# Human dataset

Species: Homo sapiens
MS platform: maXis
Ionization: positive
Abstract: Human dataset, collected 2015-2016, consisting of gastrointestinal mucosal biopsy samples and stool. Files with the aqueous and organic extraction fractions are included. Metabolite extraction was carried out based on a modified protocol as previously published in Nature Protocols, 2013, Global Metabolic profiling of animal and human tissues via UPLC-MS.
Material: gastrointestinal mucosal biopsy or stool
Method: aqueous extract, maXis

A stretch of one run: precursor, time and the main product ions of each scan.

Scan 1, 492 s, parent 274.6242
256.0019 ... 1.00, 214.9403 ... 0.83, 237.9915 ... 0.77, 196.9300 ... 0.69, 252.9552 ... 0.50, 170.9123 ... 0.38, 240.1002 ... 0.31, 206.9253 ... 0.29, 184.0712 ... 0.28, 188.9232 ... 0.22, 178.9177 ... 0.19, 180.9062 ... 0.18, 125.0000 ... 0.16, 232.9492 ... 0.14, 166.0639 ... 0.14, 211.9774 ... 0.14, 222.9424 ... 0.14, 102.0911 ... 0.13, 270.9657 ... 0.12, 151.0192 ... 0.12, 181.0255 ... 0.12, 240.9543 ... 0.12, 257.0055 ... 0.12, 238.9939 ... 0.11, 171.0101 ... 0.11, 180.9345 ... 0.11, 254.0053 ... 0.10, 195.9436 ... 0.10, 164.9815 ... 0.10, 104.1081 ... 0.10, 215.9390 ... 0.10, 253.9562 ... 0.10, 235.0385 ... 0.09, 146.9881 ... 0.08, 212.9397 ... 0.08, 150.1343 ... 0.08

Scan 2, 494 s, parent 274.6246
196.9281 ... 1.00, 256.0020 ... 0.83, 237.9917 ... 0.66, 214.9396 ... 0.59, 170.9142 ... 0.47, 184.0727 ... 0.36, 252.9562 ... 0.33, 240.0977 ... 0.32, 180.9084 ... 0.25, 206.9279 ... 0.20, 125.0020 ... 0.19, 99.9854 ... 0.17, 146.9866 ... 0.17, 166.0592 ... 0.17, 214.9821 ... 0.17, 188.9243 ... 0.16, 221.9997 ... 0.16, 104.1065 ... 0.15, 188.9588 ... 0.15, 236.0086 ... 0.15, 226.9352 ... 0.15, 178.9216 ... 0.14, 93.0706 ... 0.13, 240.0052 ... 0.13, 270.9605 ... 0.13, 151.0209 ... 0.12, 144.9862 ... 0.12, 195.9413 ... 0.12, 191.8801 ... 0.12, 164.0171 ... 0.11, 208.8810 ... 0.11, 128.9653 ... 0.11, 162.8964 ... 0.11, 197.9331 ... 0.10, 257.0009 ... 0.10, 211.9753 ... 0.10

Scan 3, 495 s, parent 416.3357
416.3366 ... 1.00, 144.1010 ... 0.28, 133.0657 ... 0.28, 238.8752 ... 0.23, 234.8923 ... 0.19, 145.0496 ... 0.17, 255.1580 ... 0.15, 105.0728 ... 0.15, 159.9693 ... 0.14, 149.1301 ... 0.14, 254.1063 ... 0.13, 208.9403 ... 0.13, 143.0424 ... 0.12, 104.1042 ... 0.11, 113.0671 ... 0.11, 97.1032 ... 0.11, 352.8644 ... 0.11, 255.2292 ... 0.11, 134.0654 ... 0.10, 192.9140 ... 0.10, 253.9130 ... 0.10, 189.1668 ... 0.10, 271.2036 ... 0.10, 291.8110 ... 0.10, 339.2550 ... 0.10, 170.0671 ... 0.10, 219.1383 ... 0.10, 241.9360 ... 0.10, 313.2010 ... 0.10, 356.1729 ... 0.10, 125.0962 ... 0.10, 135.1167 ... 0.10, 137.0979 ... 0.10, 139.1118 ... 0.10, 186.0004 ... 0.10, 233.9002 ... 0.10

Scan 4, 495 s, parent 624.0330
622.0290 ... 1.00, 540.0057 ... 0.12, 477.9883 ... 0.06, 558.0150 ... 0.05, 455.9857 ... 0.03, 393.9697 ... 0.03, 624.0338 ... 0.03, 475.9915 ... 0.03

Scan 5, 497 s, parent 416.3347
416.3365 ... 1.00, 144.1014 ... 0.39, 133.0653 ... 0.28, 149.1341 ... 0.18, 218.8637 ... 0.16, 111.0848 ... 0.15, 339.2540 ... 0.15, 278.9741 ... 0.14, 199.1003 ... 0.13, 237.8973 ... 0.13, 108.0533 ... 0.12, 300.8165 ... 0.12, 286.8697 ... 0.12, 134.0695 ... 0.12, 218.9235 ... 0.12, 116.9596 ... 0.12, 285.0157 ... 0.12, 196.9632 ... 0.12, 328.1573 ... 0.12, 211.0141 ... 0.11, 336.8416 ... 0.11, 358.1564 ... 0.11, 255.2292 ... 0.11, 315.0527 ... 0.11, 91.0501 ... 0.11, 162.1138 ... 0.11, 260.8424 ... 0.11, 338.3499 ... 0.11, 213.8795 ... 0.11, 262.9817 ... 0.11, 305.0789 ... 0.11, 195.9268 ... 0.11, 219.0853 ... 0.11, 251.0199 ... 0.11, 370.8426 ... 0.11, 142.9758 ... 0.10

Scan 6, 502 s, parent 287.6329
256.0028 ... 1.00, 237.9920 ... 0.90, 196.9291 ... 0.56, 184.0728 ... 0.53, 214.9390 ... 0.50, 124.9993 ... 0.49, 240.0986 ... 0.44, 206.9251 ... 0.25, 252.9542 ... 0.24, 181.0260 ... 0.20, 104.1066 ... 0.19, 170.9139 ... 0.16, 274.0127 ... 0.16, 188.9233 ... 0.15, 254.0085 ... 0.12, 166.0612 ... 0.11, 240.0085 ... 0.11, 98.9833 ... 0.10, 235.9971 ... 0.09, 222.9439 ... 0.09, 165.0023 ... 0.09, 257.0047 ... 0.08, 270.9637 ... 0.07, 226.9370 ... 0.07, 228.0582 ... 0.07, 178.9168 ... 0.07, 162.8977 ... 0.07, 172.8608 ... 0.06, 180.9326 ... 0.06, 213.0322 ... 0.06, 211.9780 ... 0.06, 203.0522 ... 0.06, 197.9334 ... 0.06, 180.9093 ... 0.06, 240.9550 ... 0.06, 194.9342 ... 0.06

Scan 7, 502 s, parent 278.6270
124.9993 ... 1.00, 184.0723 ... 0.84, 180.9557 ... 0.73, 136.9295 ... 0.54, 104.1064 ... 0.54, 162.9441 ... 0.42, 240.0997 ... 0.40, 210.9702 ... 0.38, 110.9775 ... 0.34, 98.9815 ... 0.33, 188.9234 ... 0.30, 170.9098 ... 0.27, 154.9404 ... 0.27, 105.0047 ... 0.26, 181.0285 ... 0.26, 193.9280 ... 0.26, 112.9902 ... 0.25, 253.0618 ... 0.24, 241.0983 ... 0.24, 135.1175 ... 0.23, 149.0202 ... 0.23, 226.9426 ... 0.23, 167.0641 ... 0.22, 166.0605 ... 0.21, 233.1379 ... 0.21, 130.9996 ... 0.21, 153.0221 ... 0.20, 163.9502 ... 0.20, 180.9098 ... 0.19, 244.1642 ... 0.19, 150.9832 ... 0.19, 131.0815 ... 0.18, 135.9203 ... 0.18, 192.9169 ... 0.18, 198.9706 ... 0.18, 263.1633 ... 0.17

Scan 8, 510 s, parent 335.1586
304.8772 ... 1.00, 306.8632 ... 0.98, 286.8601 ... 0.66, 284.8686 ... 0.64, 240.0904 ... 0.57, 296.8341 ... 0.57, 329.1191 ... 0.57, 206.9291 ... 0.55, 252.8198 ... 0.55, 104.1048 ... 0.54, 195.9717 ... 0.54, 204.0370 ... 0.54, 160.0361 ... 0.52, 172.9709 ... 0.46, 250.9394 ... 0.46, 236.0185 ... 0.44, 250.8492 ... 0.44, 214.9842 ... 0.43, 105.1102 ... 0.42, 270.8641 ... 0.42, 207.8604 ... 0.42, 213.0615 ... 0.42, 156.9929 ... 0.40, 278.8624 ... 0.40, 242.8341 ... 0.40, 263.0176 ... 0.40, 237.9928 ... 0.39, 188.9190 ... 0.38, 251.9946 ... 0.38, 255.9898 ... 0.38, 220.1348 ... 0.38, 314.8458 ... 0.38, 233.0354 ... 0.37

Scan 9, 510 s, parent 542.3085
483.2360 ... 1.00, 104.1039 ... 0.33, 146.9777 ... 0.27, 484.2395 ... 0.22, 542.3083 ... 0.19, 337.2646 ... 0.14, 184.0684 ... 0.13, 485.2422 ... 0.07, 105.1057 ... 0.05, 502.3142 ... 0.05, 439.2091 ... 0.04, 473.1899 ... 0.03, 338.2670 ... 0.03, 474.1844 ... 0.03, 162.9415 ... 0.03, 319.1868 ... 0.03, 161.1272 ... 0.03, 337.1938 ... 0.03, 359.2443 ... 0.02, 176.9887 ... 0.02, 503.3217 ... 0.02, 484.3289 ... 0.02

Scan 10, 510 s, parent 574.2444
335.1566 ... 1.00, 518.2210 ... 0.52, 104.1048 ... 0.47, 574.2455 ... 0.44, 255.9967 ... 0.38, 184.0676 ... 0.38, 336.1579 ... 0.29, 353.1725 ... 0.28, 313.2683 ... 0.27, 519.2200 ... 0.23, 377.0842 ... 0.20, 333.1450 ... 0.18, 312.0219 ... 0.17, 105.1084 ... 0.17, 572.2539 ... 0.16, 459.1563 ... 0.16, 384.8289 ... 0.16, 246.9862 ... 0.15, 249.9930 ... 0.15, 257.9936 ... 0.15, 247.9984 ... 0.14, 245.9695 ... 0.14, 471.1462 ... 0.13, 472.1536 ... 0.13, 378.1019 ... 0.13, 502.3007 ... 0.13, 522.6890 ... 0.12, 536.2225 ... 0.12, 425.9036 ... 0.12, 222.0862 ... 0.12, 240.0923 ... 0.11, 254.0086 ... 0.11, 391.9850 ... 0.10, 377.1112 ... 0.10, 490.2392 ... 0.10, 540.9139 ... 0.10

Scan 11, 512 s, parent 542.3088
184.0688 ... 1.00, 104.1034 ... 0.27, 483.2347 ... 0.21, 124.9965 ... 0.13, 484.2383 ... 0.06, 185.0728 ... 0.06, 526.3132 ... 0.06, 542.3087 ... 0.05, 258.1032 ... 0.03, 313.2655 ... 0.03, 147.1113 ... 0.02, 337.2699 ... 0.02, 166.0580 ... 0.02, 250.9733 ... 0.02, 336.9835 ... 0.02, 243.0603 ... 0.02, 502.3074 ... 0.02, 359.1587 ... 0.02

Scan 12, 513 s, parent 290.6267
115.9584 ... 1.00, 184.0722 ... 0.36, 133.9687 ... 0.27, 104.1071 ... 0.24, 112.9899 ... 0.19, 154.9405 ... 0.17, 136.9296 ... 0.16, 249.1884 ... 0.15, 162.9444 ... 0.14, 124.9987 ... 0.13, 139.0318 ... 0.13, 240.0938 ... 0.13, 113.9640 ... 0.13, 198.1144 ... 0.12, 237.9930 ... 0.11, 164.9961 ... 0.11, 182.0956 ... 0.10, 97.9650 ... 0.09, 185.0786 ... 0.09, 241.1080 ... 0.09, 227.9568 ... 0.09, 239.1367 ... 0.08, 172.0532 ... 0.08, 75.9027 ... 0.07, 148.9820 ... 0.07, 163.9520 ... 0.07, 184.1041 ... 0.07, 181.0269 ... 0.07, 94.0773 ... 0.07, 244.9468 ... 0.07, 174.0195 ... 0.07, 163.0181 ... 0.07, 192.0508 ... 0.07, 257.0297 ... 0.07, 118.9193 ... 0.06, 172.9565 ... 0.06
